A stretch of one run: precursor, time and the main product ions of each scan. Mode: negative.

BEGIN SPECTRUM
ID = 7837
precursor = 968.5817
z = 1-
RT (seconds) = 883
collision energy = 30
78.994/0.49
112.985/1.00
153.152/0.71
204.148/0.61
302.830/0.75
503.082/0.58
520.722/0.62
621.924/0.64
743.811/0.78
END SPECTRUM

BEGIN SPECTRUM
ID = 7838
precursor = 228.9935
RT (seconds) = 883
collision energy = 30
55.056/0.04
68.995/0.11
112.984/1.00
145.005/0.04
160.975/0.05
182.988/0.38
END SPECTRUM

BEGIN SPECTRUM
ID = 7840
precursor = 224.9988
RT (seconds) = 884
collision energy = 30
61.952/0.26
96.024/0.26
111.005/1.00
118.980/0.27
131.985/0.27
147.934/0.27
164.894/0.50
181.008/0.46
224.999/0.94
END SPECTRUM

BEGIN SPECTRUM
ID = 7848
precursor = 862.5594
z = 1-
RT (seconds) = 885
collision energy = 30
120.882/0.23
120.948/0.21
172.012/0.20
215.051/0.21
220.985/0.21
302.832/1.00
327.129/0.23
351.138/0.28
563.445/0.29
776.637/0.33
END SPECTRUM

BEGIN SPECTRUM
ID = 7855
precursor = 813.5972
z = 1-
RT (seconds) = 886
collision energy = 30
68.995/0.30
112.984/1.00
228.019/0.20
290.051/0.19
302.830/0.61
355.118/0.19
566.433/0.20
602.237/0.23
END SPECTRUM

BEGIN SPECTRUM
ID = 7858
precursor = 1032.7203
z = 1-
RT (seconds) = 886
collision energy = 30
179.133/0.28
221.067/0.31
302.829/1.00
302.857/0.28
355.664/0.31
471.884/0.28
485.150/0.29
598.278/0.27
610.641/0.28
END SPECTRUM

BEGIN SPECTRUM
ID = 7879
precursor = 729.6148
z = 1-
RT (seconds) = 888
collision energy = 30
62.990/0.16
102.026/0.16
150.995/0.17
155.157/0.16
223.900/0.23
302.824/1.00
302.846/0.31
325.721/0.19
355.384/0.17
449.870/0.18
476.206/0.20
709.555/0.33
END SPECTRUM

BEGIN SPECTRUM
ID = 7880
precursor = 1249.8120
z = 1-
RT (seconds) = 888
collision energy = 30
105.945/0.22
206.797/0.22
290.089/0.57
302.826/1.00
302.851/0.34
323.679/0.27
584.497/0.25
614.244/0.26
696.733/0.26
741.803/0.26
791.648/0.25
END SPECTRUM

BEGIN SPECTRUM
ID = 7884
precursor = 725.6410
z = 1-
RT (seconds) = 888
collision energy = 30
120.032/0.42
302.825/1.00
361.352/0.44
416.424/0.43
447.278/0.50
568.078/0.49
662.197/0.51
END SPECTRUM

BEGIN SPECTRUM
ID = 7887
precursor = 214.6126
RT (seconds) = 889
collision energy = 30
52.913/1.00
55.110/0.90
58.237/0.86
88.699/0.91
113.732/0.89
145.256/0.90
205.312/0.86
END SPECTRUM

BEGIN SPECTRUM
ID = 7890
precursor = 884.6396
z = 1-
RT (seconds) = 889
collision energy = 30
69.003/0.47
71.007/0.41
78.896/0.47
180.144/0.60
302.823/0.93
302.841/1.00
335.295/0.61
482.087/0.52
493.366/0.62
507.424/0.53
647.013/0.53
701.169/0.70
776.157/0.51
END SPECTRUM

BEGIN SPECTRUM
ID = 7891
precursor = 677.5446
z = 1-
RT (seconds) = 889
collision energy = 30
112.984/1.00
149.006/0.35
248.314/0.37
302.829/0.95
346.066/0.36
413.107/0.45
442.861/0.48
443.429/0.41
635.200/0.42
END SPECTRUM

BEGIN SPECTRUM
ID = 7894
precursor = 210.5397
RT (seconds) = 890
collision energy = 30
57.309/0.52
60.004/0.47
68.595/0.55
69.297/0.45
93.401/0.47
112.984/1.00
140.754/0.63
146.654/0.54
148.776/0.61
179.401/0.52
182.051/0.49
END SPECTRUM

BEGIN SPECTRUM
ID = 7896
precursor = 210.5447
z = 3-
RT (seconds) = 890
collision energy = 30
55.479/0.30
58.294/0.24
64.978/0.32
70.518/0.29
75.827/0.26
82.555/0.24
100.588/0.26
104.419/0.28
112.984/0.45
127.182/0.28
132.690/0.36
160.631/0.30
162.227/0.26
168.119/0.26
181.566/0.28
215.002/1.00
215.012/0.30
215.228/0.26
259.677/0.29
302.826/0.38
324.133/0.32
455.982/0.27
614.008/0.28
END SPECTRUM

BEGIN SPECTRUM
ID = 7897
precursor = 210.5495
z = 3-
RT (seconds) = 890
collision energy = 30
50.618/0.32
51.075/0.36
52.348/0.39
53.977/0.34
59.756/0.40
61.112/0.33
73.539/0.40
89.159/0.41
100.697/0.35
103.621/0.37
106.180/0.49
112.985/1.00
121.521/0.34
125.371/0.36
127.447/0.36
156.638/0.37
167.107/0.50
214.644/0.73
214.654/1.00
280.959/0.44
383.638/0.43
448.705/0.40
456.928/0.42
562.207/0.47
END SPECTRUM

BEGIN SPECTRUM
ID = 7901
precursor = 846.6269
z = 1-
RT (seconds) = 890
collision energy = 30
84.959/0.34
223.025/0.30
228.181/0.33
269.248/0.34
280.039/0.35
302.828/1.00
478.483/0.33
630.406/0.32
718.508/0.31
END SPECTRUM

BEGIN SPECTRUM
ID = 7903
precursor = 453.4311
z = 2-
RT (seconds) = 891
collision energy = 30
67.689/0.32
69.748/0.36
78.287/0.26
82.165/0.29
95.560/0.27
95.944/0.27
136.329/0.29
158.110/0.29
160.066/0.32
182.047/0.28
182.058/0.31
211.254/1.00
211.274/0.33
214.650/0.67
214.660/0.46
237.032/0.29
272.689/0.32
280.635/0.34
302.829/0.47
438.915/0.41
453.431/0.52
582.324/0.33
779.004/0.30
END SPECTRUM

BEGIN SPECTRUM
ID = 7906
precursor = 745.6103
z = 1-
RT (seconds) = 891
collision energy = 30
151.119/0.37
173.978/0.33
216.153/0.35
253.217/0.57
281.248/1.00
282.252/0.67
302.830/0.71
371.856/0.35
661.916/0.37
677.850/0.40
719.834/0.36
END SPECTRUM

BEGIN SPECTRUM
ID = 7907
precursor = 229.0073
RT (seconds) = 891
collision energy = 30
68.995/0.13
73.091/0.05
84.924/0.04
90.024/0.04
112.985/1.00
182.988/0.30
END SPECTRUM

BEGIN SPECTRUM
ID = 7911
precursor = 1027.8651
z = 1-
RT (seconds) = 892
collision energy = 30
164.104/0.27
302.834/1.00
303.087/0.26
380.209/0.29
614.562/0.30
726.260/0.33
745.627/0.33
END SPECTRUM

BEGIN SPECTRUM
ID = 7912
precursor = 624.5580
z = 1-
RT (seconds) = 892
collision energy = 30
50.044/0.48
137.999/0.53
140.991/0.47
142.915/0.56
215.896/0.58
302.828/1.00
385.734/0.66
456.379/0.61
581.630/0.63
END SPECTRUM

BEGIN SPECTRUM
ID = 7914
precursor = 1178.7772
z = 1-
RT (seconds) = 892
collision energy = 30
89.023/0.80
179.055/0.90
218.797/0.68
226.251/0.66
302.816/1.00
302.850/0.78
354.324/0.62
412.820/0.75
444.117/0.73
471.317/0.68
589.733/0.78
695.383/0.69
768.845/0.77
852.991/0.73
END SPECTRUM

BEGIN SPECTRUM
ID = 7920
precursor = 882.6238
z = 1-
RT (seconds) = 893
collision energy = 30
66.080/0.47
117.915/0.49
199.218/0.48
277.733/0.63
302.823/1.00
303.231/0.61
343.910/0.46
378.342/0.48
678.711/0.56
712.927/0.53
792.518/0.68
END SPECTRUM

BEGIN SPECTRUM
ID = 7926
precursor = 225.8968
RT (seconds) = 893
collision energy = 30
75.042/0.46
82.884/0.48
101.916/0.42
112.984/1.00
183.155/0.40
215.082/0.98
219.181/0.50
END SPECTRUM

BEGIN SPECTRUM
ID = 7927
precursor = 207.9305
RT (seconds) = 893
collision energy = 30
62.015/1.00
76.008/0.78
116.023/0.66
158.172/0.66
166.965/0.75
END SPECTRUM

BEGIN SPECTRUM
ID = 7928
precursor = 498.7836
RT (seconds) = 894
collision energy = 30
51.014/0.28
210.950/0.28
210.970/1.00
210.994/0.28
302.832/0.52
308.230/0.32
410.801/0.29
435.326/0.31
END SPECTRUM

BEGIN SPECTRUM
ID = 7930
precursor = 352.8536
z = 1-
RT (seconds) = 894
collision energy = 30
52.995/0.26
64.087/0.26
75.067/0.26
76.010/0.30
91.127/0.33
212.883/1.00
212.896/0.85
273.230/0.30
291.312/0.29
302.833/0.60
END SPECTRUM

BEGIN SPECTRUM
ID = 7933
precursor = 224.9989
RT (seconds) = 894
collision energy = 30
62.915/0.19
100.966/0.23
111.005/1.00
111.959/0.25
112.985/0.34
130.991/0.26
164.895/0.38
181.007/0.26
182.059/0.21
192.890/0.28
224.999/0.70
END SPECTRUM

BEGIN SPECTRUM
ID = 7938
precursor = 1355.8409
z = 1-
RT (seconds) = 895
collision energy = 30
113.023/0.67
119.035/0.36
132.057/0.36
164.133/0.36
271.172/0.46
302.820/0.67
302.840/1.00
364.410/0.39
424.368/0.40
509.277/0.46
702.833/0.48
1162.688/0.43
END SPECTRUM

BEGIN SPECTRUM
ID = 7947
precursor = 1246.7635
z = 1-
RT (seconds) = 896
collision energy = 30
97.886/0.24
112.984/0.57
178.042/0.24
188.187/0.24
214.182/0.58
214.193/1.00
302.828/0.37
307.983/0.27
332.326/0.26
602.323/0.27
846.975/0.28
892.875/0.30
941.522/0.35
1098.827/0.26
END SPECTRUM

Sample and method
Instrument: Thermo Q Exactive HF-X Orbitrap
Study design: Hep3B liver cells expressing wild type or I148M mutant PNPLA3 were grown with or without oleic acid to study effects on the cellular lipidome. The design crosses genotype with oleic acid supplementation, with three biological replicates and technical injections each.
Method: data-dependent MS2, negative mode
Run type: pooled QC
Sample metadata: material: Hep3B Cells; chromatography: Reversed phase; Thermo Accucore C30 (150 x 2.1mm,2.6um)
Dataset: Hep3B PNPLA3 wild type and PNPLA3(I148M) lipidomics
